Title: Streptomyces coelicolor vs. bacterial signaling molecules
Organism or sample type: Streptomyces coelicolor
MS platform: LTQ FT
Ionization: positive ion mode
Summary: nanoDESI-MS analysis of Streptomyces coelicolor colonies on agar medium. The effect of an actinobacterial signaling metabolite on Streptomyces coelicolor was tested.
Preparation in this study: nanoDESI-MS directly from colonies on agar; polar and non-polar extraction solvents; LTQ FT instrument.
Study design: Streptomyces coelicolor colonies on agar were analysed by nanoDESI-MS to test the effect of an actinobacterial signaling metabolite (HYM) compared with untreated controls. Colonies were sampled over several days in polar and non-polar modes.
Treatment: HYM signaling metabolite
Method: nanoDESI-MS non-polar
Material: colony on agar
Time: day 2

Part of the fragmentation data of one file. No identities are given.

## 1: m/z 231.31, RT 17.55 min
mz,intensity
69.909,199
70.955,16
86.037,127
89.901,22
96.909,51
100.088,17
113.002,38
114.884,492
115.985,89
117.082,21
119.955,14
127.052,45
128.075,23
132.005,46
139.005,19
141.043,109
158.939,643
160.011,53
161.132,15
167.074,25
181.226,13
181.997,17
183.991,775
185.030,132
186.097,125
187.119,51
188.078,37
189.200,28
194.909,17
199.092,19
200.257,24
203.176,19
212.051,999
213.088,619
214.134,262
215.098,50

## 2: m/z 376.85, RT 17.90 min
mz,intensity
132.067,97
147.046,15
148.045,41
229.055,64
230.045,25
231.139,19
233.094,30
243.224,16
244.228,17
245.077,255
247.083,52
259.046,17
260.086,33
260.984,999
262.080,132
263.141,21
306.180,30
317.047,18
331.262,37
332.274,27
344.187,31
345.285,32
358.111,531
359.209,444
360.191,86
366.747,156
367.916,82
368.682,21

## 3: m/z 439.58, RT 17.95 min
mz,intensity
183.080,87
195.065,28
211.007,388
212.106,88
213.180,84
229.048,999
230.073,132
244.132,191
276.954,14
292.229,19
293.234,57
308.201,48
311.174,19
324.090,758
325.199,160
326.126,744
327.238,166
341.317,11
342.187,27
376.359,22
377.408,12
393.435,24
394.223,10
407.306,26
408.266,15
412.329,10
420.282,70
421.363,155
422.298,94
423.209,22
430.055,16

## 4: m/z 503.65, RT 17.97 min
mz,intensity
165.961,999
228.223,19
229.095,31
243.130,24
244.085,137
259.036,11
263.125,24
336.271,15
356.151,29
372.177,35
385.239,19
387.240,113
388.208,28
389.315,21
405.222,11
446.819,14
458.143,16
459.419,22
466.406,10
471.443,18
472.230,11
474.413,11
484.247,140
485.222,163
486.285,142
487.271,20

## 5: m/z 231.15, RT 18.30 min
mz,intensity
69.956,161
70.996,12
85.922,61
89.991,17
96.967,33
112.991,18
114.036,21
114.970,491
116.006,78
117.055,20
118.047,15
127.042,56
132.003,14
132.944,20
141.050,101
158.088,11
158.944,584
160.185,34
161.011,17
167.032,20
171.003,12
172.068,20
180.966,21
182.067,73
183.096,30
184.029,719
185.098,118
186.042,169
186.881,23
188.045,22
189.090,10
212.016,999
212.987,520
214.052,179
215.094,24

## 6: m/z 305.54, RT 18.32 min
mz,intensity
112.091,12
147.000,12
156.091,11
185.091,11
193.000,11
200.010,53
201.043,27
209.234,28
212.221,131
215.182,13
218.182,12
231.136,27
245.186,128
246.028,75
248.182,13
249.182,12
259.227,72
260.191,64
261.042,78
262.182,65
263.182,12
273.179,54
276.311,26
277.277,93
283.044,28
286.267,107
287.033,999
287.742,58
288.300,354
289.192,73
295.859,314

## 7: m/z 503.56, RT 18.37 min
mz,intensity
165.921,999
229.085,81
243.185,42
244.116,141
261.136,13
332.132,14
344.279,36
355.184,28
372.169,42
374.134,17
387.193,93
388.232,64
389.142,17
407.320,17
413.232,16
414.322,15
443.871,17
474.137,16
484.279,171
485.239,203
486.351,121
487.278,26
493.310,18
493.869,14

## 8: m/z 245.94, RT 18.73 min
mz,intensity
83.952,39
85.952,68
112.043,25
115.963,20
119.895,441
121.047,45
128.140,20
129.087,123
132.131,38
132.956,24
147.015,92
148.045,185
155.947,48
157.091,11
171.046,78
175.033,54
181.104,592
182.185,84
185.045,66
186.089,36
199.020,58
200.023,169
201.049,84
202.015,45
204.137,27
215.139,22
217.061,999
218.083,150
219.191,103
222.091,11
226.136,75
227.049,956
228.126,612
229.133,280
235.949,270
237.179,44

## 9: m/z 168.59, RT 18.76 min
mz,intensity
69.944,127
88.962,11
95.015,136
112.955,11
119.908,565
120.912,200
121.933,519
122.962,68
124.003,122
127.013,81
140.988,177
147.954,11
150.020,115
151.036,999
151.912,877
160.051,14

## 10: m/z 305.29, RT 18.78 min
mz,intensity
132.086,40
142.091,12
147.948,28
175.044,30
176.129,26
185.091,14
192.182,12
200.182,12
203.136,21
204.949,26
214.996,47
217.144,25
219.000,10
229.088,47
230.091,11
240.142,25
243.182,10
244.213,70
245.138,248
246.104,82
258.227,42
259.180,141
260.122,71
261.182,10
262.222,93
264.273,11
268.132,29
270.182,11
272.319,20
273.130,68
274.317,22
286.032,423
287.107,999
288.269,249
291.001,47
295.136,181

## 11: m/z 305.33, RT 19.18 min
mz,intensity
111.951,21
140.043,20
173.043,67
175.173,49
176.224,19
185.142,22
186.952,20
191.046,20
200.137,21
200.999,28
212.225,145
213.041,27
215.063,64
229.135,19
244.188,82
245.132,315
258.160,103
259.141,139
260.137,89
262.142,86
263.182,12
268.183,30
269.226,23
273.046,23
275.315,23
286.050,526
287.141,999
288.228,460
289.135,49
296.219,36
297.225,22

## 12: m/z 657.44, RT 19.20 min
mz,intensity
336.217,60
362.225,15
449.356,49
459.449,17
510.401,23
538.320,87
539.336,19
556.237,999
557.278,313
595.316,571
596.447,186
613.268,230
614.407,78
638.272,50
639.241,609
640.298,265
641.090,11
